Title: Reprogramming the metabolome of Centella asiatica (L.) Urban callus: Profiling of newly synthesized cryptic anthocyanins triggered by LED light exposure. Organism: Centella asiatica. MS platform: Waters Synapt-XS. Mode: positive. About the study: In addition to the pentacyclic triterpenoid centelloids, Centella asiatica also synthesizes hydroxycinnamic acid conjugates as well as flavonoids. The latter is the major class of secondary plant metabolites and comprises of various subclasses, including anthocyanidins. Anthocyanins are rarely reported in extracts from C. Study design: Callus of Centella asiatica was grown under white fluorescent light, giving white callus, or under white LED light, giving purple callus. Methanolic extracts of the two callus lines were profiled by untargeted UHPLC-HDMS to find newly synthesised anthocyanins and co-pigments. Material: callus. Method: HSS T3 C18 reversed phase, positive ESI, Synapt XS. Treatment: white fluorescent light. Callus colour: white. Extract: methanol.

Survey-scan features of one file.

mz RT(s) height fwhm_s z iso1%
733.541 943 5.5e2 11 - -
242.303 943 3.7e2 3 - -
360.280 943 2.5e2 1 - -
179.081 943 2.0e2 4 - -
281.275 943 2.0e2 4 - -
199.199 943 3.1e2 12 - -
687.569 943 2.9e2 3 - -
710.547 944 3.8e2 3 - -
734.537 944 2.8e2 6 - -
728.608 944 2.2e2 3 - -
267.294 944 4.2e2 2 - -
230.162 944 4.1e2 22 - -
688.558 944 2.1e2 2 - -
705.580 945 2.0e2 3 - -
283.287 945 3.1e2 3 - -
209.121 945 2.7e2 4 - -
167.109 945 2.2e2 3 - -
311.330 945 2.1e2 2 - -
704.581 945 4.2e2 8 - -
355.320 945 2.0e2 2 - -
297.269 946 2.6e2 10 - -
209.125 946 2.3e2 7 - -
340.314 946 2.2e2 3 - -
705.600 946 2.0e2 2 - -
733.527 947 3.4e2 2 - -
229.160 947 1.9e2 2 - -
179.082 947 2.0e2 11 - -
732.618 947 2.1e2 4 - -
601.594 948 2.8e2 2 1 44
728.589 948 3.8e2 11 1 72
705.589 948 3.7e2 6 - -
207.143 949 3.5e2 30 - -
359.267 949 3.0e2 5 - -
577.556 949 5.2e2 1 - -
601.570 949 4.9e2 7 1 35
712.554 949 2.5e2 5 - -
209.126 949 2.0e2 3 - -
601.542 949 3.1e2 2 - -
728.580 949 3.2e2 4 - -
380.376 949 2.4e2 2 - -
561.457 949 2.0e2 2 - -
513.459 949 3.4e2 2 - -
573.541 949 3.0e2 9 - -
199.199 950 3.8e2 4 - -
473.388 950 3.7e2 5 - -
430.360 950 2.0e2 5 - -
167.109 950 2.0e2 3 - -
280.122 950 6.1e2 19 - -
195.140 950 3.0e2 4 - -
230.160 950 2.6e2 8 - -
239.170 950 2.6e2 8 - -
297.272 950 2.1e2 1 - -
539.464 950 2.1e2 4 - -
280.288 950 4.4e2 2 - -
729.582 950 2.9e2 1 - -
495.440 950 2.6e2 2 - -
336.352 950 2.6e2 3 - -
577.573 951 4.3e2 2 - -
385.327 951 3.2e2 5 - -
228.253 951 2.8e2 2 - -
1128.785 951 2.4e2 3 1 66
231.146 951 2.0e2 4 - -
280.190 951 2.0e2 3 - -
269.284 951 1.9e2 2 - -
517.418 951 2.5e2 4 1 42
561.450 951 1.9e2 2 - -
407.370 951 5.6e2 4 - -
451.405 951 5.2e2 5 1 30
380.371 951 3.8e2 5 - -
429.357 951 6.2e2 5 - -
513.465 951 3.6e2 3 - -
283.199 951 2.9e2 3 - -
1084.735 951 2.8e2 3 - -
1128.758 951 2.2e2 3 - -
688.543 951 1.9e2 2 - -
363.347 951 4.9e2 3 - -
1040.716 951 4.0e2 1 - -
1084.763 951 3.4e2 3 1 60
495.433 951 2.9e2 4 - -
539.477 951 2.0e2 2 1 45
363.341 952 5.8e2 4 1 30
199.194 952 6.1e2 3 - -
1040.734 952 5.4e2 3 1 52
607.304 952 2.1e2 2 - -
573.535 952 2.1e2 2 1 58
997.685 952 4.1e2 3 - -
728.610 953 2.3e2 2 - -
728.567 953 2.2e2 2 - -
577.566 953 4.2e2 1 - -
997.718 953 4.1e2 3 1 36
688.591 953 1.9e2 2 - -
728.593 954 2.8e2 2 - -
688.559 954 3.5e2 7 1 36
728.583 954 2.9e2 3 - -
268.295 954 2.1e2 4 - -
935.648 954 2.6e2 2 - -
300.314 954 2.0e2 2 - -
909.639 954 6.7e2 2 1 27
711.561 954 5.0e2 6 - -
573.539 954 3.2e2 4 - -
644.545 954 2.6e2 2 - -
281.271 955 3.8e2 14 - -
337.303 955 2.3e2 9 - -
910.654 955 2.1e2 3 - -
848.577 955 2.0e2 2 1 42
865.624 955 6.4e2 1 - -
891.586 955 2.3e2 1 - -
174.144 956 4.9e2 34 - -
803.551 956 2.6e2 3 - -
429.356 956 2.5e2 3 - -
520.468 956 2.3e2 2 - -
468.431 956 5.8e2 4 - -
281.275 956 4.0e2 1 - -
821.564 956 4.0e2 2 - -
476.436 956 3.1e2 2 - -
513.469 956 2.3e2 3 - -
432.406 956 4.1e2 2 - -
380.372 956 3.5e2 3 - -
601.584 956 3.4e2 2 - -
231.146 956 2.2e2 3 - -
512.458 956 5.3e2 4 - -
407.375 956 5.1e2 2 - -
207.143 956 3.5e2 30 - -
380.368 956 3.5e2 2 - -
424.399 957 5.1e2 3 - -
577.561 957 4.6e2 6 - -
777.530 957 2.0e2 2 - -
776.542 957 5.4e2 3 1 55
283.288 957 4.3e2 15 - -
732.509 957 2.9e2 2 - -
556.488 957 2.3e2 2 - -
187.143 957 6.6e2 24 - -
199.198 957 4.4e2 11 - -
601.567 957 4.2e2 5 1 29
705.591 957 2.3e2 3 - -
600.570 958 4.8e2 2 - -
732.519 958 3.8e2 3 1 62
158.111 958 3.1e2 21 - -
704.605 958 2.7e2 2 - -
712.557 958 2.3e2 4 - -
712.582 958 2.2e2 2 - -
573.532 958 2.0e2 2 - -
688.486 958 3.4e2 1 - -
728.594 958 2.9e2 5 - -
688.474 958 2.6e2 3 1 61
688.539 958 2.0e2 2 - -
281.271 958 3.2e2 2 - -
363.201 958 2.7e2 2 - -
268.299 958 2.6e2 3 - -
644.445 958 2.2e2 3 - -
252.069 958 2.1e2 2 - -
281.275 959 3.6e2 3 - -
704.592 959 3.5e2 6 - -
231.154 959 2.9e2 2 - -
687.550 959 4.3e2 3 - -
687.570 959 4.0e2 3 - -
230.161 959 3.0e2 7 - -
268.292 959 2.9e2 4 - -
712.555 959 2.4e2 3 - -
486.297 959 2.3e2 2 - -
195.141 959 2.2e2 7 - -
179.080 959 2.1e2 7 - -
297.269 959 2.7e2 8 - -
231.145 959 2.3e2 2 - -
713.570 959 2.1e2 2 - -
207.144 959 4.8e2 8 - -
174.144 960 5.0e2 7 - -
158.168 960 3.9e2 9 - -
728.573 960 2.3e2 2 - -
239.174 960 2.0e2 2 - -
170.112 960 6.9e2 12 - -
704.580 960 2.8e2 2 - -
256.288 960 2.8e2 2 - -
198.168 961 2.3e2 2 - -
200.180 961 2.2e2 1 - -
195.136 961 1.9e2 2 - -
281.272 961 2.8e2 4 - -
268.296 961 2.6e2 3 - -
599.547 962 4.2e2 2 - -
354.323 963 3.4e2 3 1 36
280.125 965 3.4e2 1 - -
297.318 967 2.6e2 2 - -
526.478 967 3.2e2 4 - -
570.508 967 1.9e2 2 1 34
482.446 968 5.7e2 4 1 19
526.487 968 2.8e2 3 - -
279.118 968 3.8e2 1 - -
279.119 970 3.8e2 1 - -
270.301 978 2.8e2 2 - -
279.115 996 2.7e2 4 - -
279.118 1021 2.2e2 2 - -
279.117 1031 6.5e2 2 - -
359.269 1031 2.5e2 2 - -
359.272 1069 5.2e2 1 - -
229.159 1079 2.4e2 4 - -
218.160 1079 5.0e2 1 - -
124.097 1079 4.9e2 1 - -
144.995 1079 3.5e2 1 - -
392.263 1079 5.9e2 1 - -
263.114 1079 5.9e2 1 - -
